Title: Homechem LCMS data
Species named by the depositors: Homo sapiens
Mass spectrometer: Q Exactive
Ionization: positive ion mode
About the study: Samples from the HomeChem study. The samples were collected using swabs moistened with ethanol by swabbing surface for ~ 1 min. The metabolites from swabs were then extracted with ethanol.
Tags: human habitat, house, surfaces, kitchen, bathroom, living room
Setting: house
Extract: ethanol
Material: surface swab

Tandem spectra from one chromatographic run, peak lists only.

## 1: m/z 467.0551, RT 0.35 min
* 198.975,11%
* 202.971,19%
* 214.972,17%
* 216.987,14%
* 226.972,7%
* 228.987,42%
* 232.983,18%
* 238.972,12%
* 240.986,8%
* 244.983,17%
* 246.997,28%
* 250.994,17%
* 256.982,51%
* 258.998,13%
* 265.008,16%
* 270.997,13%
* 274.993,62%
* 277.008,12%
* 282.997,13%
* 286.993,31%
* 289.009,68%
* 293.006,22%
* 301.008,100%
* 305.004,36%
* 307.018,8%
* 317.004,16%
* 319.019,55%
* 323.014,9%
* 331.021,22%
* 335.015,23%
* 337.029,59%
* 349.031,25%
* 361.029,17%
* 377.022,7%
* 379.041,9%
* 395.036,17%

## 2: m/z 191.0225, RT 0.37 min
* 84.960,62%
* 100.991,58%
* 102.970,10%
* 103.024,4%
* 110.975,2%
* 119.002,27%
* 120.981,4%
* 121.035,3%
* 128.986,17%
* 133.016,2%
* 137.012,3%
* 146.996,38%
* 147.050,4%
* 157.035,3%
* 165.007,100%
* 174.991,30%
* 175.045,3%
* 183.018,51%
* 188.023,3%

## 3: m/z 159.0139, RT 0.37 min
* 85.014,2%
* 86.993,10%
* 98.975,8%
* 103.024,12%
* 105.003,22%
* 112.967,3%
* 113.008,9%
* 113.071,5%
* 116.986,7%
* 119.019,4%
* 121.035,4%
* 123.014,4%
* 131.019,100%
* 133.016,3%
* 134.996,4%
* 140.986,3%
* 147.033,3%
* 149.029,24%
* 154.035,3%
* 159.014,6%

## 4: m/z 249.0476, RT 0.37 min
* 98.975,21%
* 101.008,8%
* 116.986,12%
* 119.019,17%
* 129.003,59%
* 131.002,9%
* 131.019,12%
* 133.017,7%
* 134.996,5%
* 143.019,44%
* 147.014,100%
* 149.012,18%
* 153.003,5%
* 155.019,37%
* 158.997,5%
* 159.014,25%
* 161.012,9%
* 161.029,27%
* 167.021,6%
* 171.014,16%
* 173.029,36%
* 174.991,14%
* 177.007,6%
* 177.024,19%
* 177.043,10%
* 183.014,6%
* 185.029,11%
* 189.024,43%
* 193.002,10%
* 203.022,8%
* 203.040,16%
* 221.033,31%
* 221.051,9%
* 231.035,8%
* 239.043,10%
* 249.046,38%

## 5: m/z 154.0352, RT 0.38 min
* 100.024,7%
* 109.959,2%
* 110.060,12%
* 113.008,12%
* 118.035,2%
* 126.055,2%
* 131.019,100%
* 136.024,4%
* 136.076,4%
* 149.029,24%
* 154.035,52%

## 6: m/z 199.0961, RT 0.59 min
* 79.054,13%
* 81.070,7%
* 83.049,9%
* 85.028,6%
* 91.054,9%
* 93.070,39%
* 95.049,50%
* 95.085,9%
* 97.065,27%
* 99.044,55%
* 107.049,6%
* 107.086,23%
* 109.065,22%
* 111.044,7%
* 111.080,46%
* 113.060,15%
* 117.070,8%
* 121.065,28%
* 123.044,10%
* 125.060,7%
* 125.096,7%
* 127.075,7%
* 135.081,87%
* 135.091,16%
* 137.059,6%
* 138.091,9%
* 139.075,91%
* 141.054,9%
* 153.055,10%
* 153.091,29%
* 153.102,7%
* 155.070,9%
* 163.075,58%
* 181.086,100%
* 181.134,20%
* 199.095,63%

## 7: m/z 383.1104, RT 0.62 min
* 85.029,1%
* 87.044,1%
* 103.039,1%
* 108.068,1%
* 123.044,1%
* 130.017,1%
* 134.060,1%
* 169.065,1%
* 170.071,2%
* 184.074,2%
* 185.082,5%
* 186.090,19%
* 198.066,1%
* 199.097,8%
* 209.081,4%
* 214.084,1%
* 215.093,10%
* 221.059,15%
* 221.079,1%
* 221.793,1%
* 227.093,6%
* 228.079,1%
* 228.100,14%
* 233.060,1%
* 245.058,2%
* 251.093,1%
* 263.069,32%
* 269.102,1%
* 287.071,1%
* 293.080,14%
* 347.089,2%
* 348.143,8%
* 365.100,2%
* 383.111,100%

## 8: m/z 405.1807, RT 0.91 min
* 107.085,3%
* 125.096,5%
* 143.107,6%
* 173.049,3%
* 184.989,4%
* 199.064,53%
* 201.022,3%
* 203.000,11%
* 217.075,87%
* 227.001,2%
* 227.059,22%
* 235.085,11%
* 245.011,6%
* 245.070,100%
* 263.022,6%
* 263.080,12%
* 309.078,3%
* 323.154,5%
* 325.107,3%
* 341.163,8%
* 359.174,10%

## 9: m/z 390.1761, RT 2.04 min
* 85.028,6%
* 102.091,61%
* 105.070,21%
* 107.049,35%
* 119.049,10%
* 123.117,12%
* 133.065,44%
* 151.076,8%
* 161.060,100%
* 175.075,15%
* 180.791,5%
* 193.085,40%
* 211.096,15%

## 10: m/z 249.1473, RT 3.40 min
* 81.070,7%
* 93.070,9%
* 95.049,5%
* 95.086,6%
* 99.044,9%
* 105.070,9%
* 107.086,8%
* 109.065,8%
* 119.085,9%
* 121.065,11%
* 121.101,5%
* 123.080,6%
* 131.085,11%
* 133.101,7%
* 135.080,7%
* 143.086,6%
* 145.101,12%
* 147.080,6%
* 147.117,6%
* 149.096,5%
* 159.081,8%
* 161.096,9%
* 163.112,8%
* 171.117,7%
* 173.096,7%
* 175.075,5%
* 185.132,5%
* 187.075,6%
* 189.091,8%
* 189.127,11%
* 191.106,11%
* 203.143,6%
* 213.128,5%
* 231.102,5%
* 231.138,13%
* 249.147,100%

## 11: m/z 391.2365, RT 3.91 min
* 81.034,35%
* 81.070,56%
* 83.049,56%
* 83.086,100%
* 85.065,37%
* 93.070,54%
* 95.049,36%
* 95.085,58%
* 97.065,43%
* 97.101,60%
* 99.044,66%
* 105.070,38%
* 107.085,85%
* 109.065,71%
* 109.101,37%
* 111.044,58%
* 111.080,78%
* 119.085,41%
* 121.101,49%
* 123.080,51%
* 125.096,99%
* 129.055,37%
* 131.085,35%
* 133.101,40%
* 135.081,55%
* 149.023,88%
* 149.096,53%
* 161.096,38%
* 163.112,44%
* 163.148,51%
* 173.132,35%
* 175.096,61%
* 177.089,52%
* 245.175,38%
* 355.215,40%
* 373.234,64%

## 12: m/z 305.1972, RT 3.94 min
* 81.070,69%
* 83.049,32%
* 93.070,57%
* 95.049,48%
* 95.086,71%
* 97.101,36%
* 99.044,42%
* 105.070,55%
* 107.086,69%
* 109.065,58%
* 109.101,37%
* 111.080,42%
* 119.085,59%
* 121.065,45%
* 121.101,46%
* 123.080,43%
* 125.096,64%
* 131.085,37%
* 133.101,58%
* 135.080,100%
* 145.101,47%
* 147.080,34%
* 147.117,34%
* 149.096,51%
* 157.101,53%
* 159.117,54%
* 161.096,50%
* 163.112,34%
* 173.132,34%
* 175.112,39%
* 207.137,36%
* 229.142,56%
* 259.169,49%
* 269.154,32%
* 287.164,72%
* 287.200,40%

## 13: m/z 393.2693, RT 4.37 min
* 81.070,33%
* 83.049,26%
* 85.065,22%
* 93.070,42%
* 95.049,30%
* 95.086,36%
* 97.065,27%
* 99.044,42%
* 105.070,24%
* 107.086,54%
* 109.065,44%
* 109.101,24%
* 111.080,23%
* 119.086,36%
* 121.101,33%
* 123.080,44%
* 125.096,50%
* 127.112,41%
* 133.101,31%
* 135.080,36%
* 139.075,21%
* 145.101,31%
* 147.117,27%
* 149.096,42%
* 153.091,20%
* 155.106,23%
* 161.096,27%
* 163.112,34%
* 165.091,20%
* 189.127,24%
* 205.122,37%
* 347.185,38%
* 349.235,23%
* 357.243,23%
* 375.257,30%
* 393.264,100%

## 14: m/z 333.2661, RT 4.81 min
* 81.070,92%
* 85.065,37%
* 91.054,38%
* 93.070,100%
* 95.049,53%
* 95.086,82%
* 97.065,36%
* 99.044,40%
* 105.070,59%
* 107.086,91%
* 109.065,69%
* 109.101,57%
* 111.080,48%
* 119.085,60%
* 121.065,44%
* 121.101,59%
* 123.080,59%
* 125.096,39%
* 131.086,36%
* 133.101,50%
* 135.081,56%
* 135.117,32%
* 137.060,38%
* 145.101,60%
* 147.117,37%
* 149.096,57%
* 151.112,32%
* 159.117,54%
* 161.096,64%
* 163.112,59%
* 171.117,41%
* 173.096,38%
* 205.122,43%
* 273.185,37%
* 297.186,36%
* 315.196,80%

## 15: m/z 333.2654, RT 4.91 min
* 81.070,91%
* 85.065,42%
* 93.070,100%
* 95.049,49%
* 95.086,100%
* 99.044,41%
* 105.070,66%
* 107.086,82%
* 109.065,48%
* 109.101,68%
* 111.080,59%
* 119.085,79%
* 121.065,52%
* 121.101,78%
* 123.080,82%
* 125.096,38%
* 131.086,49%
* 133.101,62%
* 135.081,42%
* 135.117,38%
* 143.085,42%
* 145.101,73%
* 147.117,46%
* 149.097,58%
* 151.112,54%
* 157.101,46%
* 159.117,50%
* 161.096,53%
* 163.112,58%
* 171.117,47%
* 173.132,37%
* 175.111,40%
* 205.123,52%
* 297.185,44%
* 315.196,86%
* 315.233,40%

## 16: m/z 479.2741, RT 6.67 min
* 95.086,3%
* 107.086,2%
* 109.005,3%
* 137.000,67%
* 147.021,5%
* 163.015,3%
* 175.016,3%
* 191.010,22%
* 193.062,7%
* 200.995,12%
* 219.005,100%
* 237.016,6%
* 275.068,10%
* 293.078,9%
* 349.141,12%
* 405.204,2%
* 479.275,3%

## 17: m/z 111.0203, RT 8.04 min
* 83.060,3%
* 83.086,3%
* 88.004,100%
* 91.054,4%
* 93.070,9%
* 95.049,3%
* 97.009,56%
* 106.015,4%

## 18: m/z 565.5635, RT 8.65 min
* 281.295,24%
* 282.279,100%
* 299.306,12%
* 309.326,23%
* 310.311,96%
* 327.337,13%
* 565.565,11%

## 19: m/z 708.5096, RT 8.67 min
* 91.907,2%
* 327.078,10%
* 383.141,29%
* 439.203,54%
* 440.207,2%
* 495.266,100%
* 497.275,2%
* 551.329,46%
* 607.391,38%
* 609.390,2%
* 663.454,34%

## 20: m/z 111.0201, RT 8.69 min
* 78.999,3%
* 83.049,2%
* 88.004,100%
* 91.054,3%
* 93.070,7%
* 97.010,62%
* 106.015,5%

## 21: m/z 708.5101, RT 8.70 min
* 76.937,4%
* 109.101,5%
* 327.077,12%
* 383.143,29%
* 439.203,71%
* 495.266,100%
* 551.329,41%
* 562.904,7%
* 607.392,45%
* 639.176,6%
* 663.458,30%
* 665.272,6%

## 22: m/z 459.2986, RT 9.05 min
* 86.025,2%
* 95.049,5%
* 147.117,4%
* 215.936,3%
* 231.023,3%
* 235.052,75%
* 235.076,4%
* 291.115,87%
* 309.051,2%
* 347.177,100%
* 403.240,9%

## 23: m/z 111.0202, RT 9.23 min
* 78.999,3%
* 88.004,100%
* 93.070,3%
* 97.010,62%
* 106.015,3%

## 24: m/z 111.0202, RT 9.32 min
* 78.999,3%
* 88.004,100%
* 93.070,3%
* 97.010,67%
* 106.015,3%

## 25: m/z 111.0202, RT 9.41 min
* 88.004,100%
* 93.070,2%
* 97.010,58%
* 106.015,2%

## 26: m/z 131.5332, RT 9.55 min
* 88.004,100%
* 97.010,58%
* 100.014,4%
* 106.015,4%
* 111.020,6%
* 115.964,35%
* 116.972,7%
* 121.966,2%

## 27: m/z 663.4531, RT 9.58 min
* 198.858,2%
* 251.047,2%
* 327.078,29%
* 383.140,47%
* 439.203,70%
* 452.069,3%
* 495.266,100%
* 522.637,2%
* 535.644,2%
* 551.328,41%
* 599.216,2%
* 607.390,23%
* 663.448,7%
